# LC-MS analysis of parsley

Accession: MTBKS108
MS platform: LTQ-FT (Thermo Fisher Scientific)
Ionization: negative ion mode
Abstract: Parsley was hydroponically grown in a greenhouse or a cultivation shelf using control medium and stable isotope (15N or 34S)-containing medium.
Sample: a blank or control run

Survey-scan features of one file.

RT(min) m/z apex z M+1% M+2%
27.41 442.0174 9.3e2 - - -
27.45 526.2089 1.7e3 - - -
27.45 650.0173 1.7e3 - - -
27.50 581.5952 1.8e3 - - -
27.50 613.9064 1.3e3 - - -
27.54 581.5700 1.8e3 - - -
27.54 526.1844 1.7e3 - - -
27.54 613.8795 1.3e3 - - -
27.54 690.6076 1.1e3 - - -
27.54 736.6554 1.0e3 - - -
27.54 552.4926 9.5e2 - - -
27.59 480.4376 9.7e2 - - -
27.59 526.1763 8.2e2 - - -
27.69 581.6025 1.5e3 - - -
27.86 581.5860 1.8e3 - - -
27.86 526.1982 1.7e3 - - -
27.86 650.0047 1.6e3 - - -
27.86 613.8899 1.2e3 - - -
27.86 480.4402 1.1e3 - - -
27.86 690.6270 1.1e3 - - -
27.86 1104.9859 8.5e2 - - -
27.90 736.6679 1.1e3 - - -
27.90 480.4452 1.0e3 - - -
27.99 581.5612 1.5e3 - - -
27.99 526.1756 1.4e3 - - -
28.13 581.5789 1.9e3 - - -
28.13 526.1915 1.7e3 - - -
28.13 552.4991 9.9e2 - - -
28.22 649.9815 1.3e3 - - -
28.22 736.6422 1.0e3 - - -
28.22 613.8704 9.9e2 - - -
28.22 690.6023 8.1e2 - - -
28.31 581.6014 1.4e3 - - -
28.31 526.2110 1.2e3 - - -
28.31 650.0199 1.1e3 - - -
28.31 480.4541 9.6e2 - - -
28.35 613.8900 1.2e3 - - -
28.40 581.5853 1.6e3 - - -
28.40 526.1959 1.6e3 - - -
28.40 480.4405 1.1e3 - - -
28.47 526.1992 1.5e3 - - -
28.47 480.4448 9.6e2 - - -
28.56 649.9925 1.5e3 - - -
28.56 690.6167 9.9e2 - - -
28.60 581.5705 1.7e3 - - -
28.60 613.8799 1.2e3 - - -
28.60 736.6535 1.1e3 - - -
28.60 480.4340 1.0e3 - - -
28.60 1104.9672 8.7e2 - - -
28.60 1381.1932 8.3e2 - - -
28.65 526.1805 1.1e3 - - -
28.74 526.2184 1.6e3 - - -
28.74 736.7000 1.2e3 - - -
28.74 690.6586 9.9e2 - - -
28.79 849.9952 8.1e2 - - -
28.86 736.6639 1.0e3 - - -
28.91 581.5649 1.0e3 - - -
28.91 552.5042 8.8e2 - - -
28.91 1381.2090 8.7e2 - - -
28.91 480.4254 8.1e2 - - -
28.97 650.0094 1.5e3 - - -
28.97 649.9811 8.5e2 - - -
29.13 581.6003 1.9e3 - - -
29.18 526.2111 1.7e3 - - -
29.18 480.4561 1.3e3 - - -
29.22 613.9150 1.3e3 - - -
29.22 736.6945 1.2e3 - - -
29.35 581.6051 1.8e3 - - -
29.35 650.0268 1.6e3 - - -
29.35 690.6532 1.1e3 - - -
29.35 552.5236 9.9e2 - - -
29.35 850.0288 8.0e2 - - -
29.40 581.6136 8.8e2 - - -
29.40 480.4648 8.1e2 - - -
29.45 649.9937 1.6e3 - - -
29.45 613.8821 1.3e3 - - -
29.53 442.0142 8.0e2 - - -
29.61 581.5801 1.5e3 - - -
29.61 649.9990 1.3e3 - - -
29.61 613.8896 1.2e3 - - -
29.61 736.6595 1.1e3 - - -
29.61 552.5018 8.5e2 - - -
29.61 442.0030 8.5e2 - - -
29.70 526.2184 1.4e3 - - -
29.70 581.6073 1.2e3 - - -
29.70 650.0299 9.9e2 - - -
29.74 650.0439 1.1e3 - - -
29.74 581.6194 1.0e3 - - -
29.74 526.2305 9.7e2 - - -
29.74 480.4660 9.5e2 - - -
29.78 552.5084 9.2e2 - - -
29.82 1381.2163 9.1e2 - - -
29.87 526.2054 1.8e3 - - -
29.87 850.0119 8.3e2 - - -
29.87 1105.0036 8.1e2 - - -
29.94 581.5722 1.1e3 - - -
29.94 613.8823 8.6e2 - - -
29.98 613.8975 1.2e3 - - -
30.02 526.2001 1.6e3 - - -
30.02 650.0038 1.3e3 - - -
30.02 736.6696 1.1e3 - - -
30.02 690.6282 8.3e2 - - -
30.11 581.6022 1.7e3 - - -
30.11 552.5229 1.0e3 - - -
30.24 649.9911 9.3e2 - - -
30.29 581.5876 1.8e3 - - -
30.29 650.0118 1.5e3 - - -
30.29 736.6774 1.2e3 - - -
30.29 690.6394 1.1e3 - - -
30.29 552.5125 9.1e2 - - -
30.33 736.6926 1.2e3 - - -
30.33 690.6505 1.2e3 - - -
30.41 526.2174 1.5e3 - - -
30.41 480.4613 9.8e2 - - -
30.41 526.2283 8.2e2 - - -
30.46 526.1932 1.1e3 - - -
30.46 526.1832 1.1e3 - - -
30.46 649.9846 1.0e3 - - -
30.55 442.0218 8.2e2 - - -
30.62 526.2345 1.5e3 - - -
30.62 736.7169 1.1e3 - - -
30.71 613.8949 1.1e3 - - -
30.75 1381.2467 8.8e2 - - -
30.75 1105.0131 8.0e2 - - -
30.80 581.5998 2.0e3 - - -
30.80 526.2103 1.8e3 - - -
30.80 650.0212 1.7e3 - - -
30.80 613.9096 1.4e3 - - -
30.80 480.4530 1.3e3 - - -
30.80 736.6894 1.1e3 - - -
30.80 552.5179 9.7e2 - - -
30.80 442.0177 9.0e2 - - -
31.10 581.6120 1.8e3 - - -
31.10 526.2276 1.6e3 - - -
31.10 480.4672 1.1e3 - - -
31.19 581.5806 1.5e3 - - -
31.28 581.6208 1.6e3 - - -
31.33 650.0417 1.6e3 - - -
31.33 480.4722 1.2e3 - - -
31.43 480.4466 1.2e3 - - -
31.43 552.5286 8.9e2 - - -
31.48 526.1866 1.4e3 - - -
31.48 480.4320 1.1e3 - - -
31.53 581.5889 1.8e3 - - -
31.53 650.0099 1.6e3 - - -
31.53 526.2007 1.6e3 - - -
31.53 613.8995 1.2e3 - - -
31.53 690.6349 1.1e3 - - -
31.53 736.6778 1.1e3 - - -
31.57 480.4411 1.1e3 - - -
31.62 526.2207 1.7e3 - - -
31.62 650.0362 1.6e3 - - -
31.66 581.5764 1.7e3 - - -
31.66 552.4984 9.0e2 - - -
31.71 526.2132 1.8e3 - - -
31.76 526.1898 1.7e3 - - -
31.76 736.6601 1.2e3 - - -
31.80 650.0195 1.7e3 - - -
31.80 480.4513 1.2e3 - - -
31.80 736.6865 1.2e3 - - -
31.80 690.6445 1.1e3 - - -
31.80 552.5180 1.0e3 - - -
31.80 1105.0129 8.0e2 - - -
31.85 581.5977 1.8e3 - - -
31.85 526.2070 1.7e3 - - -
31.85 613.9086 1.3e3 - - -
31.97 526.1746 8.0e2 - - -
32.02 613.8857 1.2e3 - - -
32.02 736.6602 1.1e3 - - -
32.02 552.4975 8.5e2 - - -
32.19 581.5765 1.6e3 - - -
32.19 526.1889 1.5e3 - - -
32.19 649.9948 1.4e3 - - -
32.19 690.6191 1.0e3 - - -
32.23 1381.2142 9.6e2 - - -
32.36 1104.9851 8.0e2 - - -
32.39 526.2230 1.1e3 - - -
32.48 526.1953 1.7e3 - - -
32.48 480.4402 1.1e3 - - -
32.48 736.6713 1.1e3 - - -
32.53 613.8959 1.3e3 - - -
32.53 690.6309 1.0e3 - - -
32.57 581.5840 1.7e3 - - -
32.57 650.0050 1.5e3 - - -
32.65 526.2134 1.7e3 - - -
32.65 650.0271 1.5e3 - - -
32.65 613.9151 1.2e3 - - -
32.65 736.6952 1.1e3 - - -
32.65 690.6519 1.0e3 - - -
32.69 1381.2453 9.5e2 - - -
32.78 581.5910 1.7e3 - - -
32.78 526.2025 1.7e3 - - -
32.78 480.4461 1.1e3 - - -
32.78 736.6826 1.0e3 - - -
32.78 552.5115 1.0e3 - - -
32.78 1105.0066 8.1e2 - - -
33.00 650.0153 1.7e3 - - -
33.00 442.0178 8.5e2 - - -
33.09 581.5776 1.7e3 - - -
33.09 649.9978 1.5e3 - - -
33.09 613.8870 1.1e3 - - -
33.09 690.6216 1.1e3 - - -
33.09 736.6601 1.1e3 - - -
33.09 552.5006 8.3e2 - - -
33.22 581.5968 1.7e3 - - -
33.22 526.2074 1.5e3 - - -
33.22 613.9073 1.1e3 - - -
33.22 480.4510 1.1e3 - - -
33.22 690.6430 1.1e3 - - -
33.22 552.5201 1.1e3 - - -
33.31 581.5752 1.2e3 - - -
33.35 526.1822 1.1e3 - - -
33.40 1381.2512 8.7e2 - - -
33.44 581.6050 1.8e3 - - -
33.44 650.0246 1.5e3 - - -
33.44 480.4682 8.8e2 - - -
33.57 526.2390 1.3e3 - - -
33.57 650.0616 1.1e3 - - -
33.57 480.4791 9.6e2 - - -
33.57 650.0423 9.5e2 - - -
33.57 526.2274 8.6e2 - - -
33.62 552.5336 1.1e3 - - -
33.66 581.6081 1.9e3 - - -
33.66 650.0308 1.7e3 - - -
33.66 480.4612 1.4e3 1 18 -
33.66 736.6991 1.2e3 - - -
33.66 442.0251 8.0e2 - - -
33.66 850.0334 8.0e2 - - -
33.70 1381.2737 9.4e2 - - -
33.75 690.6420 1.0e3 - - -
33.79 552.5261 9.9e2 - - -
33.83 613.9060 1.1e3 - - -
33.83 480.4518 1.1e3 - - -
33.83 552.5155 9.1e2 - - -
34.04 581.5855 1.7e3 - - -
34.04 526.1977 1.6e3 - - -
34.04 650.0056 1.6e3 - - -
34.04 613.8945 1.2e3 - - -
34.04 480.4417 1.2e3 - - -
34.04 736.6699 1.1e3 - - -
34.04 690.6297 9.6e2 - - -
34.17 581.5718 1.5e3 - - -
34.17 526.1856 1.5e3 - - -
34.17 613.8795 1.1e3 - - -
34.17 552.4934 8.4e2 - - -
34.26 613.9025 1.2e3 - - -
34.30 581.6123 1.2e3 - - -
34.30 613.9198 8.4e2 - - -
34.38 581.6211 1.2e3 - - -
34.38 526.2296 1.2e3 - - -
34.38 650.0411 1.1e3 - - -
34.38 480.4706 8.3e2 - - -
34.46 480.4533 1.2e3 - - -
34.51 581.5968 1.8e3 - - -
34.51 526.2102 1.5e3 - - -
34.51 690.6527 1.1e3 - - -
34.51 1381.2584 9.2e2 - - -
34.59 526.2003 1.5e3 - - -
34.59 650.0060 1.5e3 - - -
34.63 581.5865 1.7e3 - - -
34.63 613.8925 1.2e3 - - -
34.72 581.5789 1.6e3 - - -
34.72 480.4388 1.1e3 - - -
34.72 552.4972 9.1e2 - - -
34.81 736.6581 1.1e3 - - -
34.85 581.5704 1.6e3 - - -
34.85 649.9936 1.4e3 - - -
34.85 526.1853 1.4e3 - - -
34.85 613.8796 1.1e3 - - -
34.85 480.4311 1.1e3 - - -
34.94 552.5185 1.0e3 - - -
34.98 581.5967 1.9e3 - - -
34.98 526.2094 1.8e3 - - -
34.98 650.0215 1.7e3 - - -
34.98 613.9085 1.2e3 - - -
34.98 690.6423 1.1e3 - - -
34.98 1105.0234 8.5e2 - - -
35.09 480.4438 1.3e3 - - -
35.09 736.6808 1.1e3 - - -
35.09 442.0120 8.3e2 - - -
35.13 526.2009 1.7e3 - - -
35.27 581.5690 1.6e3 - - -
35.27 526.1839 1.5e3 - - -
35.27 649.9921 1.4e3 - - -
35.27 552.4904 9.1e2 - - -
35.31 649.9847 1.1e3 - - -
35.31 613.8761 1.1e3 - - -
35.31 526.1786 1.0e3 - - -
35.31 690.6130 1.0e3 - - -
35.35 526.1911 1.6e3 - - -
35.35 480.4364 1.1e3 - - -
35.35 552.4999 8.9e2 - - -
35.40 736.6695 1.1e3 - - -
35.43 581.5776 1.9e3 - - -
35.43 613.8865 1.2e3 - - -
35.48 526.2121 1.3e3 - - -
35.48 736.6878 8.9e2 - - -
35.52 581.6004 1.5e3 - - -
35.52 480.4566 1.0e3 - - -
35.52 613.9097 9.2e2 - - -
35.52 526.2287 8.0e2 - - -
35.58 690.6287 1.1e3 - - -
35.62 581.5870 1.8e3 - - -
35.62 526.1985 1.7e3 - - -
35.62 650.0050 1.6e3 - - -
35.62 613.8946 1.2e3 - - -
35.62 552.5107 9.9e2 - - -
35.66 581.5630 1.3e3 - - -
35.66 526.1785 1.1e3 - - -
35.66 480.4234 8.5e2 - - -
35.71 581.5715 1.6e3 - - -
35.71 526.1859 1.4e3 - - -
35.71 649.9919 1.3e3 - - -
35.71 480.4320 1.1e3 - - -
35.71 690.6151 9.2e2 - - -
35.71 552.4950 8.3e2 - - -
35.75 581.5787 1.6e3 - - -
35.75 480.4390 1.1e3 - - -
35.83 581.5913 1.8e3 - - -
35.87 409.2834 8.1e2 - - -
35.92 650.0219 1.2e3 - - -
35.96 526.2266 8.1e2 - - -
36.00 526.2095 1.2e3 - - -
36.00 480.4528 1.0e3 - - -
36.09 650.0122 1.5e3 - - -
36.09 613.9004 1.2e3 - - -
36.09 480.4460 1.2e3 - - -
36.09 736.6812 1.2e3 - - -
36.09 690.6384 1.0e3 - - -
36.13 650.0324 1.6e3 - - -
36.17 690.6570 1.1e3 - - -
36.17 1105.0343 8.0e2 - - -
36.34 581.6029 2.0e3 - - -
36.34 526.2172 1.8e3 - - -
36.34 650.0249 1.7e3 - - -
36.34 480.4601 1.3e3 - - -
36.34 613.9132 1.2e3 - - -
36.34 736.6965 1.1e3 - - -
36.34 1381.2717 9.0e2 - - -
36.34 442.0228 8.9e2 - - -
36.43 581.6328 1.2e3 - - -
36.43 526.2408 1.1e3 - - -
36.43 480.4789 8.0e2 - - -
36.47 581.6244 1.3e3 - - -
36.51 480.4629 1.1e3 - - -
36.59 526.2264 1.7e3 - - -
36.59 480.4715 1.3e3 - - -
36.59 442.0344 8.2e2 - - -
36.68 650.0165 1.6e3 - - -
36.68 581.5925 1.4e3 - - -
36.68 552.5177 9.4e2 - - -
36.73 526.2063 1.7e3 - - -
36.73 480.4517 1.3e3 - - -
36.73 613.9071 1.2e3 - - -
36.73 736.6859 1.2e3 - - -
36.73 690.6427 1.1e3 - - -
36.73 1381.2511 9.7e2 - - -
36.82 526.2085 1.5e3 - - -
36.91 581.6201 2.0e3 - - -
36.91 526.2278 1.8e3 - - -
36.91 650.0454 1.7e3 - - -
36.91 613.9319 1.3e3 - - -
36.91 480.4714 1.3e3 - - -
36.91 736.7163 1.2e3 - - -
36.91 552.5376 1.1e3 - - -
36.91 690.6718 1.1e3 - - -
36.96 1381.3025 9.2e2 - - -
37.16 526.2092 1.6e3 - - -
37.16 480.4547 1.1e3 - - -
37.16 613.8988 8.9e2 - - -
37.30 581.6108 1.8e3 - - -
37.30 480.4628 1.3e3 - - -
37.30 613.9225 1.2e3 - - -
37.43 650.0384 1.7e3 - - -
37.43 736.7089 1.2e3 - - -
37.47 526.2284 1.8e3 - - -
37.47 480.4689 1.4e3 - - -
37.47 613.9306 1.2e3 - - -
37.47 690.6638 1.1e3 - - -
37.47 552.5385 1.0e3 - - -
37.65 581.5908 1.6e3 - - -
37.65 650.0114 1.4e3 - - -
37.65 526.2004 1.4e3 - - -
37.65 480.4439 1.0e3 - - -
37.65 690.6348 8.7e2 - - -
37.73 613.9301 1.1e3 - - -
37.77 581.6009 1.7e3 - - -
37.77 526.2085 1.6e3 - - -
37.77 650.0236 1.5e3 - - -
37.77 480.4556 1.2e3 - - -
37.77 613.9113 1.2e3 - - -
37.77 552.5217 9.4e2 - - -
37.81 1105.0178 8.0e2 - - -
37.90 581.5768 1.3e3 - - -
37.90 526.1902 1.1e3 - - -
37.90 613.8894 8.6e2 - - -
38.03 526.2274 1.8e3 - - -
38.03 650.0389 1.7e3 - - -
38.03 480.4687 1.3e3 - - -
38.03 613.9305 1.3e3 - - -
